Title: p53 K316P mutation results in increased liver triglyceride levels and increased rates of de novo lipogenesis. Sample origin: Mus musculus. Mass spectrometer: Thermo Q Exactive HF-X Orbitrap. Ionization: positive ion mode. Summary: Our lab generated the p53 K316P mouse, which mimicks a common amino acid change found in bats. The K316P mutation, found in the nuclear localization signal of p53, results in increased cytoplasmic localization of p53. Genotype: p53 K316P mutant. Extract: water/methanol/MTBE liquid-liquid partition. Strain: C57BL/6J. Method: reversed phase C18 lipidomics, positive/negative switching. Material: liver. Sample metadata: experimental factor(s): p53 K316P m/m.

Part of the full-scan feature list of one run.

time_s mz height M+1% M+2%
910 921.7771 3.5e6 - -
910 587.5404 3.4e6 - -
910 831.7429 3.4e6 - -
910 994.8799 3.0e6 - -
910 1728.5638 2.9e6 - -
910 768.7082 2.6e6 - -
910 796.7395 2.6e6 - -
910 827.7124 2.1e6 - -
910 1811.6114 2.1e6 - -
910 1056.9856 2.0e6 - -
910 664.4572 2.0e6 - -
910 871.7144 1.9e6 - -
910 869.7017 1.7e6 - -
912 591.5706 3.3e7 41 -
912 836.8077 3.2e7 57 16
912 897.7839 3.0e7 - -
912 1008.8960 2.9e7 71 -
912 591.5354 2.7e7 43 -
912 879.7441 2.7e7 66 -
912 841.7627 2.6e7 61 17
912 867.7779 2.4e7 61 -
912 888.8417 2.2e7 69 -
912 647.5978 2.1e7 41 -
912 1102.9955 1.5e7 70 -
912 893.7949 1.1e7 49 -
912 819.7792 7.5e6 53 -
912 903.7466 7.2e6 - -
912 871.8136 6.3e6 - -
912 561.5249 6.3e6 - -
912 913.7627 5.4e6 62 -
912 895.7161 5.1e6 55 -
912 823.7591 4.9e6 - -
912 851.7117 3.9e6 - -
912 1013.8509 3.5e6 54 -
912 821.7425 3.2e6 - -
912 811.6061 2.6e6 - -
912 921.7321 2.5e6 83 -
912 991.8773 2.4e6 83 -
912 643.5674 2.3e6 - -
912 1185.9963 2.2e6 - -
912 1754.5755 2.0e6 - -
912 1051.0161 1.8e6 - -
912 326.3782 1.5e6 - -
912 745.6321 1.4e6 - -
913 617.5868 1.1e7 43 -
913 673.6142 9.6e6 40 -
913 565.5200 7.5e6 39 -
913 897.7287 5.6e6 77 -
913 810.7918 5.4e6 - -
913 1159.9818 5.2e6 77 -
913 975.8352 4.9e6 94 -
913 369.4289 3.5e6 - -
913 681.5821 3.4e6 - -
913 654.5550 3.0e6 - -
913 524.4763 2.2e6 - -
913 548.4761 2.0e6 - -
913 709.6137 1.8e6 - -
913 388.3943 1.7e6 - -
913 282.2794 1.7e6 - -
914 1155.0274 2.6e7 73 -
914 1130.0164 2.0e7 - -
914 655.5666 1.2e7 51 -
914 1181.0441 1.1e7 77 -
914 914.8582 1.0e7 - -
914 987.8364 6.9e6 - -
914 1133.9660 5.7e6 - -
914 1957.5761 5.5e6 130 -
914 923.7448 3.8e6 - -
914 1076.9781 3.4e6 60 -
914 901.7225 2.3e6 - -
914 1207.0578 2.1e6 60 -
914 620.6033 2.0e6 - -
914 269.2266 1.6e6 - -
914 1203.0259 1.4e6 - -
916 1058.9998 4.9e6 - -
916 615.5714 4.8e6 - -
916 806.5696 4.2e6 - -
916 616.5754 3.2e6 - -
916 893.7002 2.6e6 - -
916 521.4573 1.8e6 - -
916 1187.0015 1.8e6 - -
916 1213.1078 1.4e6 - -
917 687.6287 3.0e7 48 -
917 989.8510 2.7e7 59 23
917 979.8103 2.0e7 59 30
917 1042.9755 1.3e7 70 25
917 1028.9584 1.2e7 70 -
917 1005.8223 5.4e6 75 -
917 1054.9738 4.0e6 85 -
917 1069.9913 3.2e6 - -
917 1825.6212 2.6e6 - -
918 1016.9593 3.2e7 67 31
918 1010.9103 1.9e7 84 -
918 915.8395 1.6e7 - -
918 941.8582 1.1e7 - -
918 940.8754 7.1e6 - -
918 791.7870 5.9e6 66 -
918 923.8444 5.4e6 58 -
918 1878.6686 4.4e6 169 -
918 1905.6868 2.9e6 - -
918 945.8211 2.9e6 - -
918 551.6327 2.0e6 - -
918 943.8084 1.7e6 - -
918 265.2529 1.6e6 - -
919 1852.6511 1.3e7 116 74
919 897.8281 7.6e6 69 -
919 1847.6979 6.6e6 180 108
919 641.5875 5.2e6 58 -
919 1873.7137 4.2e6 115 79
919 1015.8657 2.7e6 - -
919 711.6309 2.1e6 - -
919 920.8144 2.1e6 - -
919 807.5741 1.8e6 - -
921 1800.6194 2.6e7 131 79
921 1826.6361 2.3e7 121 82
921 1795.6698 1.9e7 107 72
921 1821.6851 1.4e7 134 85
921 1411.2176 3.3e6 118 -
921 613.5549 1.8e6 - -
922 1774.6049 1.3e7 102 -
922 967.8709 6.7e6 - -
922 369.3377 3.1e6 - -
922 1107.7887 1.8e6 - -
922 1451.9937 1.7e6 - -
922 996.7847 1.6e6 - -
923 964.9261 1.3e7 74 -
923 950.9111 1.2e7 66 -
923 901.7618 1.0e7 52 -
923 1186.8478 1.8e6 - -
924 369.3517 2.1e7 30 -
924 368.4255 1.2e7 - -
924 632.6335 2.2e6 - -
924 919.7157 1.8e6 - -
924 830.7315 1.8e6 - -
926 1131.0274 2.4e7 84 -
926 858.8273 1.4e7 59 -
926 831.7438 7.8e6 45 21
926 561.5610 6.9e6 47 -
926 1135.9825 5.5e6 69 -
926 863.7850 4.6e6 71 -
926 862.8260 4.0e6 - -
926 1006.9746 4.0e6 - -
926 1109.9671 3.9e6 65 -
926 806.7958 3.7e6 - -
926 550.6292 3.6e6 - -
926 805.7294 2.4e6 - -
926 811.7558 1.7e6 - -
926 827.7108 1.6e6 - -
926 604.6020 1.5e6 - -
926 1451.2232 1.3e6 - -
927 1105.0114 1.6e7 69 28
927 832.8121 1.4e7 58 -
927 645.6181 8.3e6 39 -
927 559.5453 6.9e6 42 -
927 535.5457 6.7e6 37 -
927 942.8901 5.8e6 66 -
927 1032.9886 5.2e6 71 -
927 837.7708 3.9e6 - -
927 699.6301 1.7e6 - -
927 745.6320 1.6e6 - -
927 994.8798 1.6e6 - -
927 1003.8643 1.5e6 - -
927 899.7421 1.5e6 - -
928 643.6028 1.1e7 50 -
928 1394.1916 3.3e6 98 61
928 1078.9929 2.5e6 93 -
928 1209.0745 2.2e6 76 -
928 671.6340 2.0e6 - -
928 794.7238 1.8e6 - -
928 1188.0135 1.7e6 105 -
928 1062.9423 1.5e6 - -
928 1700.2520 1.3e6 - -
928 861.7777 1.1e6 - -
930 916.8722 1.8e7 60 15
930 675.6289 1.4e7 47 16
930 925.8140 1.3e7 - -
930 951.8345 1.2e7 83 36
930 977.8497 8.5e6 79 24
930 1036.9270 7.4e6 77 -
930 921.8249 6.3e6 - -
930 782.5699 4.6e6 59 -
930 1161.9995 4.1e6 88 -
930 899.8443 3.9e6 - -
930 496.4447 3.4e6 - -
930 784.5845 2.2e6 - -
930 761.5868 1.7e6 - -
930 1087.8000 1.6e6 - -
930 1140.0248 1.3e6 - -
931 864.8392 2.8e7 58 21
931 619.6026 2.4e7 44 -
931 621.5825 2.3e7 38 9
931 1157.0431 2.3e7 76 -
931 869.7946 1.9e7 62 17
931 673.6137 1.7e7 54 -
931 563.5405 1.7e7 43 -
931 649.6122 1.2e7 45 -
931 1183.0583 9.9e6 83 -
931 872.8414 6.5e6 67 -
931 575.5751 4.7e6 45 -
931 573.5610 4.4e6 47 -
931 967.8095 3.3e6 68 -
931 787.6047 2.8e6 - -
931 941.7951 2.4e6 - -
931 993.8252 2.2e6 - -
931 1114.0054 1.4e6 - -
931 547.5457 1.3e6 - -
931 594.5547 1.3e6 - -
931 383.3676 1.2e6 - -
933 890.8558 2.5e7 69 18
933 617.5874 2.4e7 43 -
933 894.8488 2.0e7 58 16
933 998.9115 1.3e7 72 -
933 895.8093 1.2e7 55 -
933 589.5561 1.1e7 39 -
933 838.8233 9.9e6 64 -
933 846.8272 8.6e6 - -
933 843.7786 7.8e6 64 -
933 537.5239 6.9e6 32 -
933 549.5613 4.1e6 37 -
933 701.6460 3.3e6 56 -
933 1215.1203 1.8e6 69 -
933 812.6131 1.6e6 - -
933 885.8452 1.5e6 - -
933 810.7547 1.4e6 - -
933 1201.1037 1.4e6 101 -
933 1146.0476 1.3e6 - -
933 1016.8718 1.1e6 - -
934 613.5717 1.7e6 - -
934 1171.0573 1.3e6 - -
935 758.5700 7.4e6 39 -
935 786.6014 5.7e6 - -
935 760.5847 4.0e6 - -
935 1241.1373 1.8e6 77 -
935 656.5741 1.5e6 - -
935 834.6023 1.4e6 - -
935 1203.8583 1.3e6 - -
935 764.5247 1.1e6 - -
935 1115.0301 1.1e6 - -
937 495.4414 8.4e6 - -
937 713.6450 6.3e6 43 -
937 1017.8830 3.8e6 73 -
937 968.9076 3.5e6 - -
937 716.6635 3.1e6 - -
937 1097.0176 2.8e6 83 -
937 1212.9901 2.6e6 78 -
937 1089.0156 2.3e6 - -
937 889.8053 1.4e6 - -
937 1227.1222 1.3e6 - -
937 1108.7913 1.0e6 - -
938 981.8251 1.5e7 66 27
938 1030.9748 1.1e7 76 -
938 1038.9405 5.7e6 71 -
938 951.8751 2.6e6 64 -
938 890.8166 1.6e6 - -
938 1033.8551 1.4e6 - -
938 808.7394 1.0e6 - -
939 1127.0631 2.3e7 85 38
939 1044.9904 1.2e7 76 30
939 1071.0059 6.5e6 73 -
939 1056.9903 6.1e6 64 -
939 925.8613 3.4e6 56 -
939 1110.0356 2.6e6 - -
939 994.9214 1.9e6 - -
939 669.6182 1.6e6 - -
939 641.5870 1.4e6 - -
939 946.7893 1.4e6 - -
939 764.5742 1.3e6 - -
939 917.8373 1.1e6 - -
939 785.5885 1.1e6 - -
941 991.8672 2.5e7 75 25
941 955.8092 1.5e7 64 28
941 1018.9744 1.4e7 74 25
941 1004.9582 1.2e7 74 24
941 1007.8411 8.3e6 66 32
941 1185.0721 4.9e6 - -
941 969.8913 4.1e6 - -
941 1841.5175 1.9e6 87 -
941 904.6935 1.1e6 - -
941 1451.2253 8.8e5 - -
941 992.7476 7.5e5 - -
942 913.8202 1.7e7 67 22
942 609.5731 5.8e6 - -
942 715.6601 4.7e6 - -
942 978.9425 4.1e6 75 -
942 992.9573 4.0e6 72 -
942 811.6052 2.3e6 - -
942 1164.0114 2.0e6 105 -
942 1453.2383 1.9e6 107 -
942 1841.0195 1.8e6 113 -
942 901.7309 1.5e6 - -
942 388.3941 1.4e6 - -
942 1190.0298 1.2e6 - -
942 887.7957 1.1e6 - -
942 284.3314 1.0e6 - -
942 1229.1322 9.5e5 - -
943 1159.0555 1.1e7 79 -
943 1133.0411 9.9e6 67 33
943 1479.2730 5.5e6 91 54
943 587.5770 2.5e6 - -
943 1211.0890 2.2e6 68 -
943 579.5732 2.1e6 - -
943 1137.9965 2.1e6 72 -
943 995.9118 1.7e6 - -
943 565.5201 1.3e6 - -
943 1035.0052 1.2e6 - -
943 832.7452 1.1e6 - -
943 1141.0414 1.1e6 - -
943 598.4913 1.0e6 - -
943 632.6345 9.5e5 - -
945 860.8442 9.1e6 65 20
945 886.8600 3.7e6 73 -
945 865.8013 2.9e6 40 -
945 589.5925 2.0e6 - -
945 1086.7961 1.9e6 - -
945 1108.0303 1.7e6 - -
945 891.8184 1.4e6 - -
945 1061.0205 8.7e5 - -
946 834.8285 1.1e7 63 19
946 561.5614 1.0e7 38 -
946 662.7180 3.9e6 43 -
946 1026.9427 3.1e6 62 -
946 839.7857 3.0e6 53 -
946 833.7590 1.4e6 - -
946 712.6458 9.6e5 - -
948 645.6189 1.2e7 51 -
948 535.5459 8.9e6 44 -
948 563.5769 3.0e6 49 -
948 673.6496 3.0e6 55 -
948 921.7763 1.7e6 - -
948 1211.1631 1.6e6 98 -
948 971.9262 1.6e6 - -
948 332.3314 1.2e6 - -
948 630.6196 8.2e5 - -
949 944.9065 7.2e6 66 -
949 808.8128 5.0e6 52 -
949 671.6345 3.9e6 55 -
949 923.8411 3.5e6 60 -
949 643.6031 2.2e6 - -
949 927.8763 1.7e6 - -
949 1047.9103 1.5e6 - -
949 324.3263 1.1e6 - -
949 684.6145 1.0e6 - -
950 1000.9281 2.5e7 72 26
950 675.6294 1.7e7 56 -
950 647.6340 8.8e6 52 9
950 979.8666 5.0e6 72 23
950 953.8485 5.0e6 - -
950 703.6607 4.3e6 47 -
950 1186.0780 4.1e6 - -
950 1090.9557 3.0e6 75 -
950 1005.8817 2.2e6 78 -
950 1064.9480 2.1e6 52 -
950 1073.9268 1.9e6 96 -
950 901.8611 1.5e6 - -
952 892.8711 1.5e7 62 20
952 649.6139 1.1e7 40 11
952 591.5721 8.5e6 42 -
952 897.8263 6.9e6 48 -
952 848.8408 6.8e6 55 -
952 575.5761 5.7e6 42 -
952 701.6453 5.6e6 49 -
952 874.8583 4.7e6 55 -
952 810.6009 4.2e6 - -
952 1185.1495 1.9e6 94 -
952 955.8564 1.9e6 - -
952 1357.2220 1.6e6 102 -
952 995.8418 1.5e6 - -
952 1434.2588 1.2e6 64 -
952 1244.1519 1.1e6 - -
952 1237.1803 1.0e6 89 -
952 1173.0740 1.0e6 - -
953 621.6181 1.3e7 47 -
953 922.8804 1.3e7 58 17
953 918.8880 1.0e7 66 18
953 565.5559 9.2e6 41 -
953 740.6770 7.6e6 - -
953 549.5613 5.9e6 45 -
953 617.5877 4.5e6 - -
953 1407.2380 1.5e6 123 -
953 1085.0212 1.2e6 - -
953 439.3787 1.0e6 - -
953 682.5992 9.7e5 - -
953 355.2846 8.5e5 - -
953 710.6304 7.8e5 - -
954 866.8562 6.1e6 68 -
954 871.8105 4.6e6 - -
954 822.8261 3.0e6 54 -
954 1091.0324 2.8e6 75 -
954 1383.2358 2.3e6 87 -
954 1117.0493 1.4e6 80 -
954 817.7648 1.1e6 - -
954 467.4101 1.0e6 - -
956 791.7490 2.5e6 55 -
956 1065.0180 2.0e6 77 -
956 497.4498 6.4e5 - -
957 1040.9593 9.5e6 74 34
957 741.6804 4.8e6 31 -
957 996.9403 2.1e6 73 -
957 743.6911 1.5e6 - -
957 1877.5332 1.0e6 147 -
